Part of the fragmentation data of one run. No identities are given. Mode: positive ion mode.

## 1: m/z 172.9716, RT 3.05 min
116.9322: 56
118.9592: 52
131.9694: 56
133.9799: 54
138.9495: 83
146.0227: 55
152.9551: 61
156.9650: 100
157.9653: 74
170.9648: 61

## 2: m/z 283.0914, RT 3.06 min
136.0626: 100
137.0619: 36
151.1536: 35
155.0668: 42
196.9273: 36
232.0422: 36
233.8984: 34
238.9355: 36
260.1949: 34
281.3111: 34

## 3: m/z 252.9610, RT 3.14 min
116.9293: 29
167.9180: 36
182.9110: 31
198.9228: 39
199.9553: 31
206.9100: 39
212.9194: 31
216.9375: 31
225.0737: 34
234.9493: 100

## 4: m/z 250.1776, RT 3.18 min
115.0025: 33
116.9723: 29
136.0636: 34
164.9217: 40
169.9202: 41
198.9322: 33
202.9497: 36
212.9223: 36
216.9387: 100
234.9467: 33

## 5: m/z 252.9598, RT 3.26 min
140.9803: 34
147.9168: 35
149.9011: 41
161.9019: 35
197.0169: 40
199.8964: 42
200.9305: 38
216.9410: 65
234.9454: 100
236.9482: 74

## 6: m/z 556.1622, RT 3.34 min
136.0630: 100
152.0628: 42
327.1009: 36
368.4109: 34
382.0391: 36
424.8392: 36
446.7294: 39
480.7991: 42
512.7745: 42
516.7800: 37

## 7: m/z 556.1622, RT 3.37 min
119.0326: 22
136.0607: 100
137.0473: 18
234.0840: 21
239.0892: 18
332.8421: 19
373.8633: 20
438.9267: 19
481.3137: 22
483.7708: 18

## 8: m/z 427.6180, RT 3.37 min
112.0505: 100
136.0625: 71
157.0908: 35
203.0489: 27
226.9467: 32
227.0726: 28
306.8976: 34
315.1249: 32
358.7979: 30
419.2498: 28

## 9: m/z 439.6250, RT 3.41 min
136.0621: 100
152.0583: 26
161.0620: 26
213.0994: 28
334.8568: 41
344.9179: 28
359.8694: 34
378.1046: 31
415.3346: 35
419.8981: 31

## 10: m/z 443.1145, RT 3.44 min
127.0509: 50
135.0302: 39
136.0642: 79
137.0662: 36
152.0581: 100
177.0425: 35
218.0852: 33
301.8597: 31
315.3339: 34
380.2445: 29

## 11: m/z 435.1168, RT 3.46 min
97.1184: 27
127.0523: 27
136.0608: 100
208.0798: 27
216.0892: 44
217.0956: 26
313.0229: 27
363.1923: 28
400.3589: 27
406.8284: 28

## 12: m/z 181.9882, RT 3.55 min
88.9547: 54
113.9634: 44
115.0557: 39
115.9712: 66
124.9724: 45
134.9444: 45
138.9504: 43
140.9754: 43
142.9801: 100
145.9768: 47

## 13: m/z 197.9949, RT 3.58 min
116.0548: 39
126.1340: 43
140.9564: 85
151.0654: 47
156.9631: 85
157.9950: 40
158.9661: 84
169.9277: 44
171.0660: 41
174.9766: 100

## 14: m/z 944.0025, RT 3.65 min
133.9819: 98
307.1867: 74
496.7703: 60
629.7724: 93
732.2107: 56
738.6282: 74
741.3840: 100
791.6593: 91
846.6039: 44
853.3116: 81

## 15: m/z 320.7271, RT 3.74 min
147.1153: 44
152.9598: 43
154.0448: 44
178.8981: 41
244.1671: 100
254.0924: 47
258.1504: 47
269.9021: 43
279.9205: 44
319.2222: 62

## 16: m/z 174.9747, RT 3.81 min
106.9648: 49
120.9511: 100
134.9444: 47
136.9750: 52
138.9501: 55
139.0278: 12
156.9631: 69
166.9624: 43

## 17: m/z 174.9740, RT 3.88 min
116.9293: 28
120.9554: 33
133.9796: 36
138.9515: 29
148.9859: 38
153.9706: 32
154.9501: 31
155.9875: 34
157.0158: 26
174.9756: 100

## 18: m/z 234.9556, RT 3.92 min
142.9886: 100
156.9808: 37
172.9662: 46
191.9398: 39
192.9393: 37
194.0024: 38
200.9808: 46
209.9438: 41
214.0996: 41
216.0611: 37

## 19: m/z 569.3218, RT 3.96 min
104.0598: 79
307.1730: 77
338.1278: 83
346.1422: 96
366.4040: 98
422.1398: 100
434.9657: 74
479.8037: 79
499.8274: 98
567.4488: 75

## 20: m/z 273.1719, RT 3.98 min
101.9469: 43
122.1029: 48
157.0757: 39
182.0933: 41
185.1180: 100
187.0931: 38
198.9292: 67
215.1290: 47
223.1277: 38
234.9528: 46

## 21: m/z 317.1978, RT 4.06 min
110.0579: 49
133.0850: 50
176.0662: 51
205.1300: 100
232.1692: 57
254.8798: 74
257.8722: 56
264.0678: 55
269.8955: 61
315.2254: 49

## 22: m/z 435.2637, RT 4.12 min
120.0794: 86
213.0994: 100
218.9587: 74
230.1239: 68
253.1196: 84
324.8944: 68
328.4017: 98
330.8335: 75
342.1069: 93
364.0308: 82

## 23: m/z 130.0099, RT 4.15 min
60.5752: 38
116.9314: 100

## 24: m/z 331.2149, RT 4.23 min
143.1221: 80
172.0227: 76
183.0400: 76
209.9758: 78
215.1408: 78
249.1328: 74
269.9119: 93
270.8905: 72
271.9660: 100
273.1654: 87

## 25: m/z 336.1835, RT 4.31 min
98.9767: 39
101.9530: 51
173.0947: 40
173.9494: 41
200.8512: 41
206.1530: 100
263.0987: 51
266.8991: 42
279.1586: 43
329.8386: 40

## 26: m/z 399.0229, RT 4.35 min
225.8863: 26
288.8584: 27
319.8804: 22
327.9973: 30
330.8767: 23
336.9997: 27
356.0012: 26
371.0197: 22
397.0139: 35
399.0182: 100

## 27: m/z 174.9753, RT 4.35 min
74.0818: 30
105.0978: 33
107.0842: 24
120.9445: 34
131.9578: 42
138.9485: 62
156.9604: 100
157.0159: 28
158.9496: 30
174.9720: 87

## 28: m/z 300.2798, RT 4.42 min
135.0530: 45
140.1427: 100
177.0897: 44
195.0574: 43
198.1999: 43
211.0095: 45
214.9117: 45
239.9422: 45
281.0337: 46
298.3146: 45

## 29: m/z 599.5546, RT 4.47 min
129.0951: 12
254.8927: 10
348.3008: 11
433.8666: 10
460.4073: 12
486.4210: 12
489.4519: 13
524.8193: 11
597.2123: 16
599.5479: 100

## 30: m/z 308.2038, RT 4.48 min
127.0769: 39
135.0508: 35
143.0531: 35
165.0571: 37
199.8567: 28
200.8935: 34
210.1318: 100
244.1225: 36
246.9043: 29
305.1359: 40

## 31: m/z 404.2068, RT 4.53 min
105.0712: 49
188.9900: 50
204.0690: 53
214.1260: 100
238.1390: 50
293.1362: 50
302.1402: 50
321.9233: 54
344.0014: 50
360.2148: 51

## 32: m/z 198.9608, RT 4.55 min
122.9480: 40
122.9547: 50
123.0858: 50
123.9507: 51
138.9650: 100
140.9575: 76
146.9451: 49
156.9765: 68
174.9776: 56
176.9868: 72

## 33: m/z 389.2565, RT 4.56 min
149.0224: 53
159.0676: 59
268.3350: 57
269.1148: 57
306.3051: 63
324.8872: 60
325.0200: 58
348.8842: 60
351.8795: 53
387.2289: 100

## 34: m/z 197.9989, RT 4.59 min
111.0416: 41
122.9468: 37
138.9559: 96
140.9447: 58
156.9671: 100
158.9622: 40
169.0236: 40
170.9672: 44
174.9768: 61
176.9770: 89

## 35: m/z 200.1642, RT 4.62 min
49.9035: 43
106.9924: 67
109.1080: 50
138.9485: 40
141.0511: 42
141.8559: 42
158.0037: 41
158.9711: 100
171.1287: 42
176.9708: 41

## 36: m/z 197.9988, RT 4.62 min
105.0061: 46
114.9555: 63
120.9529: 100
135.9568: 48
138.9519: 96
140.9599: 81
147.0031: 58
156.9729: 82
158.9683: 88
174.9697: 80

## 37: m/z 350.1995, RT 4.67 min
102.0536: 32
123.0683: 60
127.0388: 45
145.0499: 52
205.0447: 36
206.1555: 100
247.1484: 33
251.0814: 48
299.0856: 39
310.8820: 33

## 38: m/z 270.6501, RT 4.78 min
115.9736: 95
170.0941: 69
181.0799: 100
190.1001: 69
205.0278: 71
210.9324: 76
211.1458: 74
230.0819: 74
236.1075: 84
260.1405: 84

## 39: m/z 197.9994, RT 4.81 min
76.0734: 38
120.9491: 38
126.9311: 48
138.9593: 86
139.9635: 34
156.9662: 34
158.9653: 38
174.9713: 100
175.9661: 38
176.9735: 34

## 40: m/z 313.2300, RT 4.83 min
100.9967: 26
107.0863: 30
109.1225: 20
111.0416: 22
186.1238: 25
209.0857: 19
242.1890: 25
260.9305: 27
268.2068: 38
313.2306: 100

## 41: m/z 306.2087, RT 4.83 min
114.1375: 44
117.0713: 47
172.0698: 55
206.1539: 100
210.9576: 58
225.1153: 45
233.0102: 49
253.1037: 50
261.9732: 48
266.0385: 45

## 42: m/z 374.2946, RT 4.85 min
151.1487: 75
232.9101: 72
260.1820: 100
263.9712: 78
270.0822: 92
271.0971: 77
274.9613: 78
303.8787: 67
319.8985: 67
331.8915: 83

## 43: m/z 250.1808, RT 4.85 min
113.9186: 45
117.0648: 47
130.0648: 46
146.9235: 47
150.8528: 38
162.1398: 41
216.9330: 48
225.0139: 42
230.9006: 56
234.9479: 100

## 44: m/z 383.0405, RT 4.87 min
123.0771: 38
184.0999: 35
204.1223: 35
215.1526: 34
271.1200: 36
300.8780: 34
314.2034: 42
368.0143: 86
370.0129: 100
383.0405: 69

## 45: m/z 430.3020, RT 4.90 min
109.0623: 48
166.9034: 47
191.9954: 54
205.1587: 47
290.1218: 48
329.1657: 59
355.2779: 49
400.8686: 46
404.2830: 46
412.2753: 100

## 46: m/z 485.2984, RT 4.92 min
155.0967: 51
177.1113: 56
264.1266: 47
272.0583: 56
337.2527: 76
382.3623: 57
384.9392: 51
412.2872: 60
428.8478: 100
446.8812: 47

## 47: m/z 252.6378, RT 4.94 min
95.0466: 42
121.1046: 47
131.0861: 46
194.9438: 46
198.9357: 100
209.1003: 49
213.1228: 41
217.9382: 41
234.9505: 79
248.1289: 46

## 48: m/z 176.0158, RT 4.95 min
104.0559: 48
105.0694: 47
120.9557: 48
123.9443: 47
124.9768: 72
126.9671: 53
133.9788: 55
135.0441: 49
138.9564: 100
156.9648: 59

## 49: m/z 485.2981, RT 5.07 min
117.0904: 55
240.0747: 43
370.8249: 43
403.8462: 47
412.0872: 50
412.2878: 100
413.2890: 52
419.3022: 44
430.2999: 47
454.2056: 43

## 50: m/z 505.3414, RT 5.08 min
165.1312: 10
197.0417: 11
256.0633: 11
266.1745: 9
291.1259: 10
339.9603: 9
362.1874: 12
379.3090: 12
417.0194: 11
505.3341: 100

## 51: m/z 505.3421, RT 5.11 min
123.1190: 100
160.1841: 77
292.2341: 77
328.8637: 85
349.1296: 77
381.1020: 80
420.1753: 85
431.8293: 82
500.4552: 97
502.4652: 95

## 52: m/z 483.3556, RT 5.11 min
99.0440: 48
208.1887: 50
212.1337: 50
282.1862: 49
310.1313: 50
319.2352: 81
337.2543: 72
371.2355: 54
412.2852: 100
430.2957: 55

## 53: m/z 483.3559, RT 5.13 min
117.0895: 44
227.1458: 33
237.0744: 32
237.1112: 30
295.2801: 27
319.2389: 33
337.2438: 62
338.2580: 71
339.2530: 28
412.2821: 100

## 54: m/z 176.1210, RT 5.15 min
101.9491: 49
115.0550: 100
118.0833: 51
120.9314: 62
122.9489: 52
134.0188: 51
138.9493: 46
139.9539: 43
140.9493: 48
145.0657: 52

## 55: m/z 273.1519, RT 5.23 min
91.0571: 44
197.1254: 44
204.1022: 43
205.1357: 48
226.9194: 47
231.1393: 44
231.9297: 46
244.1335: 100
253.1320: 55
260.1304: 45

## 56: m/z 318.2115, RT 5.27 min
137.0824: 26
145.0166: 21
150.0911: 39
169.1013: 21
194.0806: 100
205.9377: 22
212.9193: 25
231.9482: 24
249.1675: 21
298.2325: 21

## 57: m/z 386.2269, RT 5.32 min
119.0868: 23
164.9189: 24
183.0668: 100
201.0802: 93
219.0845: 65
237.1001: 40
257.0866: 25
258.0928: 27
279.0487: 25
298.0535: 23

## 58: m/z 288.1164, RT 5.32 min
101.0206: 48
102.9562: 42
123.0350: 47
133.1034: 42
142.0170: 42
145.1185: 46
153.0523: 46
183.0687: 100
198.9263: 43
215.1203: 45

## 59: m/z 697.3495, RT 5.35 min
209.1176: 62
258.0550: 63
260.2112: 72
298.2019: 74
299.0652: 63
491.8333: 63
515.9032: 85
539.7664: 65
600.7523: 63
695.3335: 100

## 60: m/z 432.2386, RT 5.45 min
279.1056: 12
305.8526: 13
311.1803: 13
329.1662: 100
329.2216: 13
337.8610: 13
355.1541: 13
364.1942: 12
388.2409: 15
389.2477: 14

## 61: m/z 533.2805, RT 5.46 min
134.9884: 87
173.0503: 67
267.0879: 77
307.1628: 72
343.0980: 93
411.2157: 87
411.8940: 77
418.8059: 100
419.8248: 74
444.8134: 82

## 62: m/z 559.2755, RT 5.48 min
102.0534: 46
142.9369: 55
143.0935: 49
147.1043: 46
155.0840: 53
212.0632: 50
346.1236: 44
382.3189: 44
397.6667: 58
559.2678: 100

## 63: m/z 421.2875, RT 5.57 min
105.0693: 19
136.0473: 25
205.0190: 22
240.9270: 18
262.2512: 100
263.2572: 30
264.2571: 22
302.0737: 19
307.1495: 18
365.2166: 20

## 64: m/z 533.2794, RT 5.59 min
128.0412: 100
183.0644: 100
239.0800: 98
266.0285: 98
313.2058: 88
314.9413: 90
367.1590: 90
380.9234: 100
381.8407: 92
411.2237: 88

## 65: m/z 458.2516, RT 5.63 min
158.0702: 18
269.2488: 20
296.1985: 17
329.1848: 16
337.1761: 19
338.1940: 19
355.1844: 100
356.1805: 20
414.2563: 38
441.1813: 18

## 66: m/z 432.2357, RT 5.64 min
119.0883: 32
156.0340: 37
235.1207: 32
316.9723: 32
329.1617: 100
330.1717: 44
336.9948: 32
344.1498: 35
355.1461: 44
429.2941: 46

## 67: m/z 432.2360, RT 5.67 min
121.0849: 30
210.1321: 30
263.1250: 35
302.1711: 30
329.1709: 100
331.1862: 34
348.0861: 31
351.8653: 33
381.1222: 32
430.4209: 30

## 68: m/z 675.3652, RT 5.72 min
145.0479: 65
149.0988: 93
159.1180: 100
161.1349: 91
177.1219: 75
229.1939: 70
241.1940: 92
257.1924: 81
351.2509: 65
671.3127: 77

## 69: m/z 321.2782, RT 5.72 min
105.9444: 37
139.0703: 34
149.0518: 35
169.0109: 38
179.0901: 37
191.0728: 41
209.1507: 100
210.1506: 69
266.1424: 43
276.0220: 35

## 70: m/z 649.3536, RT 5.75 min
93.0759: 31
95.0506: 29
119.0884: 29
145.0528: 45
173.1318: 34
203.1713: 32
215.1852: 52
233.1881: 100
234.1952: 29
282.1468: 29

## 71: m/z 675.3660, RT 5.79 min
135.0782: 48
149.1315: 37
163.1476: 59
171.1123: 35
215.1780: 63
241.1976: 48
259.2089: 100
260.2112: 41
351.2543: 65
675.3615: 52

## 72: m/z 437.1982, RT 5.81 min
123.0439: 19
158.0976: 23
205.1158: 24
210.0797: 18
211.1050: 18
221.0602: 22
281.8954: 20
289.0919: 20
297.0888: 20
437.1953: 100

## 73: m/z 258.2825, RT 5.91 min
107.0864: 34
120.0846: 34
132.0836: 34
133.0900: 100
142.0765: 29
146.0927: 29
216.9322: 30
230.1935: 30
234.9449: 47
242.1303: 31

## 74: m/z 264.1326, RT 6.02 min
98.9843: 100
124.9900: 39
130.0353: 37
131.0016: 73
156.0325: 37
173.0085: 34
201.0685: 35
218.9764: 36
219.0147: 35
262.2505: 38

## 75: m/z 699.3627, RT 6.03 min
173.1315: 46
282.2333: 46
377.2770: 41
416.3047: 41
437.1899: 100
439.2104: 41
469.2171: 54
497.3343: 43
654.9030: 55
697.3627: 62

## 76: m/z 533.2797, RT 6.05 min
104.1076: 19
115.0559: 11
132.1066: 11
219.0737: 11
223.0538: 11
275.1166: 11
372.9905: 11
403.4712: 12
513.3790: 11
533.2729: 100

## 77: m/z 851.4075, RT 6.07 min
408.0014: 8
435.1490: 8
436.9070: 6
437.1939: 100
438.1930: 19
439.2201: 11
453.1298: 6
471.2846: 8
526.7913: 7
735.7220: 7

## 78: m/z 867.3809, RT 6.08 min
384.1585: 9
437.1907: 9
452.4438: 9
453.1675: 100
453.2187: 26
453.2593: 10
454.1653: 32
455.1729: 10
457.2652: 15
557.2220: 9

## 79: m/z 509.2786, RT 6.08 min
104.1064: 58
129.0726: 54
132.1042: 100
147.1214: 46
178.1059: 43
237.0564: 44
349.2415: 55
402.2328: 47
408.8864: 48
509.2744: 56

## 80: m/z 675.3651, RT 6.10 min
159.1107: 25
177.1671: 27
263.2301: 26
406.7285: 25
410.2967: 28
431.0985: 27
437.1926: 42
585.2341: 28
589.2276: 26
675.3569: 100

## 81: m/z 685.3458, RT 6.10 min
151.0022: 13
222.0357: 13
389.4435: 13
437.1940: 100
438.1969: 50
438.2648: 14
439.2203: 16
505.1736: 14
556.9033: 15
631.9141: 13

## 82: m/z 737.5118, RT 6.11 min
265.3088: 8
433.3742: 7
455.1662: 7
496.1776: 7
537.3002: 7
567.1989: 8
577.6990: 7
592.0668: 7
691.4039: 7
737.5057: 100

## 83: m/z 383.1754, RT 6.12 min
127.1152: 39
146.0252: 41
173.1344: 39
177.0213: 36
237.0322: 39
263.0605: 40
271.1301: 100
287.1230: 39
346.1097: 49
383.1796: 37

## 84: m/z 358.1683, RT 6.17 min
135.0742: 43
156.0333: 92
191.0729: 48
197.1259: 44
215.0187: 71
228.0605: 100
277.1416: 83
293.0593: 59
294.0851: 49
321.0498: 45

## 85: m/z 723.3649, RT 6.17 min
163.0562: 32
227.1419: 31
234.1270: 35
313.1429: 33
394.8310: 32
444.2767: 40
466.2389: 32
509.0593: 32
586.9636: 37
723.3617: 100

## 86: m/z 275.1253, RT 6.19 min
91.0561: 43
98.9777: 47
105.0686: 67
131.0014: 100
133.1035: 29
139.9376: 28
149.0123: 53
156.0338: 30
217.0409: 40
270.9136: 30

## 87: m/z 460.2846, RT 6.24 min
104.1053: 100
131.0952: 23
132.0998: 23
159.1155: 23
184.0716: 26
239.0894: 23
255.0360: 27
362.1462: 24
417.2358: 100
418.2433: 27

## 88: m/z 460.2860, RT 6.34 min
155.1062: 43
215.1552: 38
273.1718: 39
314.9478: 44
337.2654: 100
363.2143: 39
387.1360: 43
389.8467: 42
417.2357: 99
418.2433: 58

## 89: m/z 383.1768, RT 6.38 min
123.0395: 35
131.0882: 33
133.1035: 47
142.9793: 34
156.0399: 34
219.0539: 35
221.1228: 80
226.0151: 38
271.1323: 97
302.1408: 100

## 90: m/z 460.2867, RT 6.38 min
134.0904: 14
139.0842: 15
193.1000: 14
195.0103: 15
246.9293: 14
286.8831: 14
337.2699: 15
356.8627: 15
417.2376: 100
418.2347: 34

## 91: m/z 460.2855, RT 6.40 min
120.9679: 17
123.0792: 11
239.1722: 9
289.0005: 10
337.2634: 11
400.2166: 14
417.2340: 100
418.2418: 12
419.2510: 10
435.1900: 12

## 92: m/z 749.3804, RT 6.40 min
226.9496: 21
408.1859: 19
421.2121: 22
424.2772: 20
494.8430: 24
542.5017: 24
558.7776: 20
575.1365: 20
610.9852: 21
749.3765: 100

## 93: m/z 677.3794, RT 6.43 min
91.0535: 16
141.1292: 16
174.0966: 15
238.9755: 18
281.0675: 15
307.1349: 15
421.1267: 17
429.2568: 16
443.0354: 16
677.3748: 100

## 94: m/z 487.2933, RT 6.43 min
104.1057: 46
144.0619: 16
162.1297: 16
165.1391: 16
194.9938: 21
223.0597: 16
279.1322: 17
289.1531: 17
396.2239: 18
487.2892: 100

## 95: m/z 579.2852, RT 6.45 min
161.1277: 27
164.9268: 29
197.0782: 27
226.9468: 27
249.0137: 38
302.1396: 33
353.2626: 100
354.2686: 58
396.2437: 27
443.2198: 30

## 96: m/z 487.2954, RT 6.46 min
104.1063: 82
132.0999: 100
159.0828: 53
178.1091: 86
207.1048: 51
297.0720: 57
309.1229: 55
347.0504: 52
352.8213: 55
487.2899: 72

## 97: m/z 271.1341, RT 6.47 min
104.1076: 100
111.0499: 34
112.9921: 33
113.0238: 34
119.0847: 33
131.0038: 36
145.0069: 39
156.9704: 33
159.1128: 43
192.9589: 40

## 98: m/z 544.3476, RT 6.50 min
104.1069: 43
105.1161: 18
123.0813: 16
133.1102: 18
184.0731: 100
224.2171: 16
341.2125: 16
455.2656: 17
480.8154: 15
527.3305: 14

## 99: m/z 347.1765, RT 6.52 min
131.0014: 39
148.0351: 34
174.0306: 32
191.0270: 52
233.0908: 41
266.1452: 55
275.1503: 43
289.1532: 100
293.0543: 42
345.1872: 33

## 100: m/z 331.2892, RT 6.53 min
100.0806: 46
105.0712: 43
107.0882: 40
128.0658: 41
149.0563: 42
177.0319: 42
187.1039: 47
233.0898: 100
241.2727: 46
289.1537: 40

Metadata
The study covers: Acropora, Porites
Acquired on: maXis
Study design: Coral holobionts on remote reef islands were sampled along transects across the interface with competing algae or other corals. Samples A to E run from coral, through the interaction zone, into the competitor. The study tests how self versus non-self interactions change the coral metabolome.
Sample: transect sample: D; setting: Malden island; material: coral or algae tissue disc; extract: 70% methanol; method: maXis qTOF positive mode
Data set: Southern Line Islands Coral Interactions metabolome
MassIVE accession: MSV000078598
